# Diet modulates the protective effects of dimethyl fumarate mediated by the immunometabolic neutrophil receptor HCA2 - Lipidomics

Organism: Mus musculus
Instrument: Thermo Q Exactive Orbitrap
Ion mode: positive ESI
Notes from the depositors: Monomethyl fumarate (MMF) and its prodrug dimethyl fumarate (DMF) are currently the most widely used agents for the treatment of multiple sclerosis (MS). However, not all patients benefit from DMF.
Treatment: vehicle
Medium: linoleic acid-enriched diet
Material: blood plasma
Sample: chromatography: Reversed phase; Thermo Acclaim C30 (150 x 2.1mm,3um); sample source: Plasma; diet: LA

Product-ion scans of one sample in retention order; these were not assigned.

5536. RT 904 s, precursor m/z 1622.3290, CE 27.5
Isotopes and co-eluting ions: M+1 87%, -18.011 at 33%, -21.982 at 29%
strong (>30%): 626.5887 652.6020 750.5806 776.5936 809.6581
medium (5-30%): 146.9815 184.0740 835.6758 1061.0718 1308.9937

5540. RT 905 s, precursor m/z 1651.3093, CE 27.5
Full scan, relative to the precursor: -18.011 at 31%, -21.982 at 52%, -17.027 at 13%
strong (>30%): 146.9817 626.5898 652.6035 653.6071 776.5963 777.6006 835.6671
medium (5-30%): 750.5812 838.6396 1206.5179

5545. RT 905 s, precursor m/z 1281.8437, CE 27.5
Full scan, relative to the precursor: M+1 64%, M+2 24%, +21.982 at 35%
strong (>30%): 91.9515 264.2693
medium (5-30%): 252.2692 282.2807 363.0718 526.4905 632.6335 773.0051 776.5804 1147.2212

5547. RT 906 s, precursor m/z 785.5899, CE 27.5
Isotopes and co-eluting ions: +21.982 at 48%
strong (>30%): 184.0740
medium (5-30%): 91.9493 185.0769

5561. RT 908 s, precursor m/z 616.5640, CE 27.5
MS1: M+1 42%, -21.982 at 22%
strong (>30%): 616.5652
medium (5-30%): 91.9527
weak (<5%): 66.9904 76.9615 124.0568 262.2532 272.0067 273.6944 322.9852 604.4312

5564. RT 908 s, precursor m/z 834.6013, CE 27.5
strong (>30%): 146.9824 184.0740
medium (5-30%): 86.0969 91.9510 231.7538 473.3652 576.1338 631.3623 651.5338 779.6045

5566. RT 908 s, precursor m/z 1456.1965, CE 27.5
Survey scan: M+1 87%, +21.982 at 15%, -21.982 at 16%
strong (>30%): 146.9820 626.5860 750.5809 776.5981
medium (5-30%): 189.1611 627.5906 652.6006 717.3591 966.6490

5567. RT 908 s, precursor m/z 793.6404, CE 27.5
strong (>30%): 264.2694 265.2727
medium (5-30%): 184.0739 252.2690 253.2728 282.2798 283.2835
weak (<5%): 185.0776 615.6313

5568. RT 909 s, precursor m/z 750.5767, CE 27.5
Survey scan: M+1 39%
strong (>30%): 91.9541 146.9827 626.5881
medium (5-30%): 91.9481 184.0741 411.1752 418.3788 449.3576 651.7347 750.5797

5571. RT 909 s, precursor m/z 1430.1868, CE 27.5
strong (>30%): 626.5864 750.5770
medium (5-30%): 206.0881 283.2217 360.7647 557.2356 809.6424 937.3582

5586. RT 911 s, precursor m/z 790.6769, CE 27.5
strong (>30%): 184.0741
weak (<5%): 86.0967 185.0775

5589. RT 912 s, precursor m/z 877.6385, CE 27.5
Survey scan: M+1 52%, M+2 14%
strong (>30%): 184.0737 626.5869 750.5787
medium (5-30%): 86.0967 91.9525 146.9823 626.4905 809.6517
weak (<5%): 185.0776 750.4489

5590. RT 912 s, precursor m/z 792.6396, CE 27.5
strong (>30%): 264.2694
medium (5-30%): 184.0739 252.2693 282.2798

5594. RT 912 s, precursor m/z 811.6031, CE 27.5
strong (>30%): 264.2692 265.2728 628.5961
medium (5-30%): 86.0968 146.9824 184.0738 252.2694 282.2803 627.5887 752.5896

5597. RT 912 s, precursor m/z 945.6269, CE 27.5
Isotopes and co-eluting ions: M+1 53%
strong (>30%): 86.0967 91.9514 626.5845 750.5850
medium (5-30%): 82.0016 146.9820 425.9693 509.5156 809.6522 833.6597

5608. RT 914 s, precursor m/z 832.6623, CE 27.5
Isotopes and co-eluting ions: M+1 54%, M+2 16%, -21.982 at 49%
strong (>30%): 832.6664
weak (<5%): 91.9509 184.0756 652.6054 762.4944

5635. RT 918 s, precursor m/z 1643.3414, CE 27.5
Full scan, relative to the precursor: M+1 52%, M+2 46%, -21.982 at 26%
strong (>30%): 832.6658 833.6685
weak (<5%): 759.8488 809.4225 832.8231 1260.2571 1539.5878 1552.7375

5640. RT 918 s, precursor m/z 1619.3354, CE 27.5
strong (>30%): 264.2691 626.5856 627.5901 750.5784 751.5825 809.6637
medium (5-30%): 271.4470 312.5256 428.0143 1373.7770

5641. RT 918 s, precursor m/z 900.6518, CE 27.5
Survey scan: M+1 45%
strong (>30%): 91.9492 832.6709
medium (5-30%): 91.9554 102.0801 144.8604 202.2009 222.9500 384.3076 761.2886

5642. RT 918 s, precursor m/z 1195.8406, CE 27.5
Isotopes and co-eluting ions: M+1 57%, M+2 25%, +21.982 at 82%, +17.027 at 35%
strong (>30%): 91.9499 186.0763 204.0879 650.6465
medium (5-30%): 126.0553 264.2691 282.2805 300.2887 432.2541 668.6550

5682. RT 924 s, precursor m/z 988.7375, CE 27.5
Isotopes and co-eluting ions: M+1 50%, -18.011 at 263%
strong (>30%): 91.9495 629.5568
medium (5-30%): 122.6275 127.7018 130.5686 754.7745

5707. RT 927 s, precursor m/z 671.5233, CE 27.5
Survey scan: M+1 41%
strong (>30%): 671.5233
medium (5-30%): 91.9495 91.9547 529.3856 585.4487 615.4569

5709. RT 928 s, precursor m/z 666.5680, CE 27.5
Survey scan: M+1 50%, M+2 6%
strong (>30%): 57.9885 61.9829 68.0408 82.0714 91.9494 213.1799 365.3920

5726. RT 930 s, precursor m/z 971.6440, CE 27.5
strong (>30%): 91.9516 652.6014 776.5919
medium (5-30%): 86.0968 95.0856 146.9826 222.2547 361.2753 362.2803 920.8366

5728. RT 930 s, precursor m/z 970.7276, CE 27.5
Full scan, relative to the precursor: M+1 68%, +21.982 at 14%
strong (>30%): 91.9492 203.1809 219.1741 361.2763 392.2964
medium (5-30%): 81.0704 91.9546 269.2267 677.8877 907.7864

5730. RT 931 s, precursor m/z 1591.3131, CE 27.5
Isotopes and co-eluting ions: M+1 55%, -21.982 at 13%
strong (>30%): 806.6447 807.6518
medium (5-30%): 115.1306 131.7345 140.6565 154.2295 166.7990 595.3153 859.6835 1070.0487

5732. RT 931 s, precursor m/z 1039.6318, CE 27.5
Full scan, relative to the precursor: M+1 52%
strong (>30%): 91.9515 652.6027 776.5939 835.6628
medium (5-30%): 86.0969 101.0194 566.1499

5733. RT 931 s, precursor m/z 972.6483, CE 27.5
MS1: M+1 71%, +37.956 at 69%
strong (>30%): 91.9521 652.5963 653.6052 777.5953
medium (5-30%): 86.0967 88.9554 103.0486 146.9825 276.3099 421.6833

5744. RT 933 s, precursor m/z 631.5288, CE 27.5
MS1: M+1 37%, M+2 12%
strong (>30%): 91.9516 264.2698 265.2741 631.5286
medium (5-30%): 79.1066

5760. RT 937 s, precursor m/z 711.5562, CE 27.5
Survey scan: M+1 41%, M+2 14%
strong (>30%): 91.9533 711.5574
medium (5-30%): 69.0718 182.8867 352.1675 360.9781 511.3753 540.8486

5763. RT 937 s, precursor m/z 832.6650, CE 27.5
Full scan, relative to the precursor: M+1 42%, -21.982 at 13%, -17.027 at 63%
strong (>30%): 184.0739 832.6619
medium (5-30%): 70.0103 86.0969 91.9501 146.9819 164.8494 469.1763

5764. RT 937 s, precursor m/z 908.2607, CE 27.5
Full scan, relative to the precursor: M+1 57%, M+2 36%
strong (>30%): 91.9509 239.0956
medium (5-30%): 146.9813 176.8528 521.2425 589.0131 711.3303

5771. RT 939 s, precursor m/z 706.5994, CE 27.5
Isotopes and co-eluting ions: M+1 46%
strong (>30%): 57.0704 71.0858 81.0702 91.9518 95.0860 184.0743 243.9680 318.0657 372.2206 489.3930

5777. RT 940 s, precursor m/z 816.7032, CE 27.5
strong (>30%): 184.0740
medium (5-30%): 185.0775
weak (<5%): 86.0967

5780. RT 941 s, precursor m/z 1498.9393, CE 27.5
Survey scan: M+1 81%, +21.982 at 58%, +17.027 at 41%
strong (>30%): 186.0772 204.0877 264.2700
medium (5-30%): 126.0556 138.0558 144.0658 290.0906 390.1542 926.3663 1146.8472

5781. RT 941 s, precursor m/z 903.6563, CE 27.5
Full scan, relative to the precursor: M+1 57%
strong (>30%): 652.6024 776.5966
medium (5-30%): 86.0966 91.9492 91.9546 146.9824 184.0740 308.2825 422.3894 835.6650

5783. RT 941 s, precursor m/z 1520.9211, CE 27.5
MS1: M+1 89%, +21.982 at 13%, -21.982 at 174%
strong (>30%): 1213.8357
medium (5-30%): 252.1156 637.1760

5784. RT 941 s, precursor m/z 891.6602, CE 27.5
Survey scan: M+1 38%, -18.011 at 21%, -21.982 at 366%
strong (>30%): 86.0969 91.9516 146.9828 640.6024 708.6000 764.5925 823.6608
medium (5-30%): 70.9967 128.0839 375.3357

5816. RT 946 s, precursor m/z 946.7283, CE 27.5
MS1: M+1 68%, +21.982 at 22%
strong (>30%): 91.9525 337.2737
medium (5-30%): 71.9963 88.9059 219.1748 646.5647

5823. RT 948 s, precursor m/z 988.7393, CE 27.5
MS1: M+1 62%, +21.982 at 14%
strong (>30%): 91.9529 341.3049 629.5518 852.5832
medium (5-30%): 74.0229 121.1009 219.1746 287.2060 438.7987 790.9152

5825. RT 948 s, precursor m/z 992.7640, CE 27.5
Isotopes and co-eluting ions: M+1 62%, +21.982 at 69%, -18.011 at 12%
strong (>30%): 282.2796 300.2903 650.6473
medium (5-30%): 91.9483 91.9542 264.2686 297.9949 318.3007 373.4078 967.0030

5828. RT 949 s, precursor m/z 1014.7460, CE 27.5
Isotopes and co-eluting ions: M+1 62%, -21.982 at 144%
strong (>30%): 1014.7472
medium (5-30%): 91.9534 168.0866 327.8506 473.2737 875.3361 896.5308

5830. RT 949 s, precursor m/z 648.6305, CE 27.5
strong (>30%): 60.0448 91.9540 262.2541 264.2691 282.2791 300.2901 442.2963 489.1484 630.6164 648.6315

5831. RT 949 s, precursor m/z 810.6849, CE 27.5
strong (>30%): 184.0738
medium (5-30%): 86.0969 91.9486 146.9819 262.2538
weak (<5%): 71.0862 91.9547 605.5528 627.5193

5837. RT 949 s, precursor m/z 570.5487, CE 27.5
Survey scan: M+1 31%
strong (>30%): 57.0705 71.0860 81.0705 83.0862 85.1017 91.9500 95.0861 109.1017 121.1022 570.5482

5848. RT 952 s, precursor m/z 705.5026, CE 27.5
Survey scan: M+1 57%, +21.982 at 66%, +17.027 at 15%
strong (>30%): 71.0858 91.9532 327.0785 414.2081 453.2189 461.7847 579.3580 705.4957
medium (5-30%): 372.1207 695.8903

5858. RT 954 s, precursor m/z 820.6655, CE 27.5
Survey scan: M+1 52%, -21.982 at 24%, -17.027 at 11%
strong (>30%): 820.6667
medium (5-30%): 91.9499 184.0739
weak (<5%): 76.1034 798.9514

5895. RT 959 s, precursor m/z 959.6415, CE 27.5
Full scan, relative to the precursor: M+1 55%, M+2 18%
strong (>30%): 640.6021 764.5953
medium (5-30%): 86.0966 91.9492 91.9550 146.9820 764.4684 823.6701 914.2576
weak (<5%): 84.9545

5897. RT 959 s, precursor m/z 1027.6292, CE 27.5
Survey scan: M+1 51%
strong (>30%): 640.6016 764.5946 823.6644
medium (5-30%): 86.0967 91.9532 146.9827 759.4158 765.7544
weak (<5%): 137.1098

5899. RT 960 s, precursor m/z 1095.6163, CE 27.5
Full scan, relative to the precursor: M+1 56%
strong (>30%): 640.6011 764.5922 823.6703
medium (5-30%): 86.0965 91.9530 154.9536 247.7707 293.1251 468.5574 561.2376

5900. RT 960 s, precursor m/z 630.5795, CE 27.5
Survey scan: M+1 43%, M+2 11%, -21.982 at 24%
strong (>30%): 630.5808
medium (5-30%): 91.9529 262.2538
weak (<5%): 70.0638 174.1711 348.0787 462.3569 470.2153

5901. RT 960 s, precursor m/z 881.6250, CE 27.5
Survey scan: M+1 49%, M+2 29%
strong (>30%): 640.6034 764.5966
medium (5-30%): 86.0967 91.9491 91.9549 137.1625 146.9820 184.0742 190.8305 823.6661

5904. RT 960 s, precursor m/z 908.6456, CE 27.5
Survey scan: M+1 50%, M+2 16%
strong (>30%): 91.9508 640.6020 764.5948
medium (5-30%): 86.0966 146.9821 618.7235 715.4065 739.4224 823.6726 840.4077

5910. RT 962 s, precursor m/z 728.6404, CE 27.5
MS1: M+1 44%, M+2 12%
strong (>30%): 91.9519 439.3790 467.4101
medium (5-30%): 183.1738 184.8900 188.7879 256.8173 358.8930 573.5848

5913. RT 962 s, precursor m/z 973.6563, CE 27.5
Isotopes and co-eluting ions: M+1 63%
strong (>30%): 91.9485 640.6013 764.5933
medium (5-30%): 86.0973 174.0423 227.1829 349.7038 879.1979 966.6373

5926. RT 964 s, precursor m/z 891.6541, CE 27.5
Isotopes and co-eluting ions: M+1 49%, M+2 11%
strong (>30%): 640.6025 764.5953
medium (5-30%): 86.0967 91.9494 146.9821 823.6686
weak (<5%): 84.9550

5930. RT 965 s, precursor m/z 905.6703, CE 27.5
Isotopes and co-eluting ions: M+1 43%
strong (>30%): 86.0968 91.9498 184.0736 640.6016 764.5941
medium (5-30%): 146.9826 316.8740 348.1079 823.6703 903.2806

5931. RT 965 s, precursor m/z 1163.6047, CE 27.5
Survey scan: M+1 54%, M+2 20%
strong (>30%): 91.9496 640.6025 764.5939 823.6652
medium (5-30%): 91.9547 206.8485 435.4973 542.5275 1033.4944 1126.7493

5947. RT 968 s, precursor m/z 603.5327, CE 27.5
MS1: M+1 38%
strong (>30%): 91.9496 91.9548 246.0028 352.4304 529.3060 603.5359

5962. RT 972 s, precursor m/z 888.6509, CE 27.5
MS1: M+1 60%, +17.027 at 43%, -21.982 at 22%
strong (>30%): 91.9514 820.6663
medium (5-30%): 62.7889 186.5467 188.5093 220.3184 220.4355 276.6295 318.8842

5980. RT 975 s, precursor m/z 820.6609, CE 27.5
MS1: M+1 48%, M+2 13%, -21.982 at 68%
strong (>30%): 820.6660
weak (<5%): 91.9498 91.9549 161.0641 184.0748 212.2627 269.7093

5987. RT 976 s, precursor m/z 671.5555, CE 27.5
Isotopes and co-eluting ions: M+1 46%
strong (>30%): 91.9510 671.5576
medium (5-30%): 60.0449 159.0347 266.2811 399.0468

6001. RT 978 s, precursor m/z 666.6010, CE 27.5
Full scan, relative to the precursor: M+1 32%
strong (>30%): 60.0448 91.9514 264.2694 282.2804 300.2898 318.3013 339.2910 535.9351
medium (5-30%): 241.1171 305.1993

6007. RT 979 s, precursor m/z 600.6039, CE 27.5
strong (>30%): 264.2693
medium (5-30%): 91.9521 517.1529 540.0540

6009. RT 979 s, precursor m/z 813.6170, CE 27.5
strong (>30%): 184.0738

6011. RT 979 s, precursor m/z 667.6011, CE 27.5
strong (>30%): 91.9529 649.6330
medium (5-30%): 53.0345 69.0668 88.9985 100.0599 142.0511 469.9602 491.3091 652.8759

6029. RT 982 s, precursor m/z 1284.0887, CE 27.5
strong (>30%): 645.5423 661.5397
medium (5-30%): 91.9494 91.9546 159.0626 439.3794 461.3621

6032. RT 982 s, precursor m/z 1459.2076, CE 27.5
strong (>30%): 820.6656 821.6688
medium (5-30%): 257.9681 275.2560 499.5961 614.7866

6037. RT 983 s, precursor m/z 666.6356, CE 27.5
strong (>30%): 60.0449 91.9517 282.2809 300.2922 318.3009 409.0442 592.3546 648.6256
medium (5-30%): 170.8427 257.7994

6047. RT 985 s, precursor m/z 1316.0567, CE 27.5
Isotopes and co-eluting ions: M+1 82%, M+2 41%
strong (>30%): 91.9481 91.9541 138.9540 284.3334 315.3365 676.6198 677.6263 1091.9232 1244.4662

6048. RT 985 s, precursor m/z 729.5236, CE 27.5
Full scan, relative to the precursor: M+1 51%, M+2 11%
strong (>30%): 461.3612 661.5409
medium (5-30%): 90.9772 91.9485 91.9543 183.1751 411.3469 439.3794
weak (<5%): 109.1019

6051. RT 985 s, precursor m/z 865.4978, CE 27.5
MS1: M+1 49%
strong (>30%): 90.9769 91.9533 158.9647
medium (5-30%): 71.9761 77.8791 91.9485 112.9633 184.0748 226.9525 687.3992

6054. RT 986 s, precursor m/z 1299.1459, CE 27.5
strong (>30%): 661.5406
medium (5-30%): 91.9483 91.9548 439.3793 461.3621
weak (<5%): 95.0858 183.1752 433.3290 440.3820 441.3868

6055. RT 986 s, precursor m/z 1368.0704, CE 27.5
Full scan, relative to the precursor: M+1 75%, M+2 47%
strong (>30%): 661.5407
medium (5-30%): 98.0488 100.0631 392.2999 394.9869 506.5115 661.4411 1189.3848

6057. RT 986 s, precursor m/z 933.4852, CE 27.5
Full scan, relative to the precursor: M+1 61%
strong (>30%): 90.9769 91.9502 158.9646 226.9525
medium (5-30%): 163.0729 322.0627 351.2080 633.5367 806.1605 924.1300

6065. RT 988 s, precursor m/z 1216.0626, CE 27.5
strong (>30%): 577.5181 661.5400
medium (5-30%): 91.9480 91.9540 433.3278 439.3764 461.3611 467.4112 489.3894
weak (<5%): 183.1762

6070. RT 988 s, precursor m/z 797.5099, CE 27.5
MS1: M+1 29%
strong (>30%): 91.9500 184.0739 752.4536
medium (5-30%): 173.7837

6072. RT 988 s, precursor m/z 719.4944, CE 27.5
strong (>30%): 80.9481 91.9514 661.5314
medium (5-30%): 118.9005 446.9727 557.8967 573.7763

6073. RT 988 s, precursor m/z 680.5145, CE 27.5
strong (>30%): 60.0450 91.9523 161.9263 264.2697 282.2816 300.2914 654.6335 662.6465 676.5249
medium (5-30%): 50.9962

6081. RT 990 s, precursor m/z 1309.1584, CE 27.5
strong (>30%): 670.6130
medium (5-30%): 661.5406

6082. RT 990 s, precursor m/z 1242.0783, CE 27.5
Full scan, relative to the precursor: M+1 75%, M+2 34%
strong (>30%): 91.9541 577.5154 661.5399 687.5580
medium (5-30%): 91.9480 603.5321 746.6874 761.9083 1201.7264 1221.7507

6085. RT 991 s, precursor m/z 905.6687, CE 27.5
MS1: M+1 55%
strong (>30%): 86.0966 91.9489 654.6185 778.6049
medium (5-30%): 137.0076 184.0739 297.1342 427.8614 515.0139 837.6791

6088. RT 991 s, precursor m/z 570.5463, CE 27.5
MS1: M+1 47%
strong (>30%): 57.0703 69.0701 71.0858 81.0703 83.0859 91.9527 95.0858 109.1017 325.9763 570.5499

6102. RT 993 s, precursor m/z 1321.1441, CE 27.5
strong (>30%): 91.9530 670.6103 671.6140 672.6212
medium (5-30%): 91.9477 139.8437 383.3163 439.3793 465.3924 673.6276

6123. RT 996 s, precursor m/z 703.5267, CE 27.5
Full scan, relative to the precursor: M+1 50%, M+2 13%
strong (>30%): 91.9500 91.9548 184.0745 662.5402
medium (5-30%): 60.0670 129.0409 274.8620

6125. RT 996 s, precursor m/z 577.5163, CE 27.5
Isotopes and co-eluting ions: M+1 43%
strong (>30%): 577.5176
medium (5-30%): 91.9519 126.0458 177.9318 524.2671

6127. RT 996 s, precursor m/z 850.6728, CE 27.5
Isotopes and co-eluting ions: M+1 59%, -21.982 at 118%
strong (>30%): 184.0734 850.6798
medium (5-30%): 91.9536 146.9820 401.3794 538.5788 637.3969 662.7914
weak (<5%): 406.9211

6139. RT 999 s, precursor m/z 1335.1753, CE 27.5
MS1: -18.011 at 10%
strong (>30%): 644.5974 670.6129 713.5718
medium (5-30%): 513.3922 644.4948 687.5544
weak (<5%): 288.9036 433.3305 491.4155 541.4220

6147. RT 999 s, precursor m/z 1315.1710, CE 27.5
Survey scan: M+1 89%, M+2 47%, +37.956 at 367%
strong (>30%): 676.6208
medium (5-30%): 91.9525 172.8333 661.5383 790.5287

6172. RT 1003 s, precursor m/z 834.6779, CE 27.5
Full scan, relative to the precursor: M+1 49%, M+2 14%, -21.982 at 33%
strong (>30%): 834.6827
medium (5-30%): 91.9486 91.9549 146.9826 184.0738 651.5299
weak (<5%): 86.0969 290.0147 476.2144 828.9260

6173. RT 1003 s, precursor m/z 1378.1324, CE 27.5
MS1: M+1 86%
strong (>30%): 687.5549 713.5738
medium (5-30%): 346.9674 513.3923 654.6210 778.6006 779.6199 838.6765 935.1569 1137.7719

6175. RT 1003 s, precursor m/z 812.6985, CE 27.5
strong (>30%): 184.0740
medium (5-30%): 86.0968 91.9509 264.2694
weak (<5%): 146.9826 185.0774

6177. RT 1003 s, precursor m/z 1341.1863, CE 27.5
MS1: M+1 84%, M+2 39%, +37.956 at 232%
strong (>30%): 676.6245
medium (5-30%): 132.0676 138.0946 139.1320 160.1388 160.9799 228.8541 451.5178 687.5593 778.6166

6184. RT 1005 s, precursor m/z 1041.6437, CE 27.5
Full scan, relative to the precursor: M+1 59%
strong (>30%): 654.6173 778.6114 837.6851
medium (5-30%): 86.0968 91.9468 91.9530 146.9825
weak (<5%): 93.0758 778.4747 1002.6187

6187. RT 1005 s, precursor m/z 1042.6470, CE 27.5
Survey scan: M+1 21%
strong (>30%): 654.6188 655.6190 779.6130 838.6899
medium (5-30%): 86.0967 91.9484 91.9543 146.9824 231.0943 778.6055

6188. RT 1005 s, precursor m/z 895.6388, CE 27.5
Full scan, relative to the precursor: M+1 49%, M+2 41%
strong (>30%): 654.6180 778.6116
medium (5-30%): 86.0970 91.9479 91.9541 146.9825 184.0746 472.4204 589.4906 837.6797

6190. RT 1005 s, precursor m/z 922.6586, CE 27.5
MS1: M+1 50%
strong (>30%): 91.9537 654.6181 778.6127
medium (5-30%): 86.0968 91.9475 146.9825 184.0742 227.0791 323.3979 837.6762

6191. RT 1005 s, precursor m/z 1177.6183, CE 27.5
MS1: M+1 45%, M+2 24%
strong (>30%): 91.9514 654.6202 778.6080 837.6882
medium (5-30%): 86.0967 153.8902 483.3221 723.2677 815.2590 1037.8174

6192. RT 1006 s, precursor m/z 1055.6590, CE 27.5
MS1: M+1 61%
strong (>30%): 91.9489 654.6182 778.6134 837.6801
medium (5-30%): 86.0965 91.9551 146.9821 207.8749 547.2151 547.6666

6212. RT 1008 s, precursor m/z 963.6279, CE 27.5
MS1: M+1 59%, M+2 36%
strong (>30%): 91.9537 654.6189 778.6061
medium (5-30%): 86.0964 758.6865
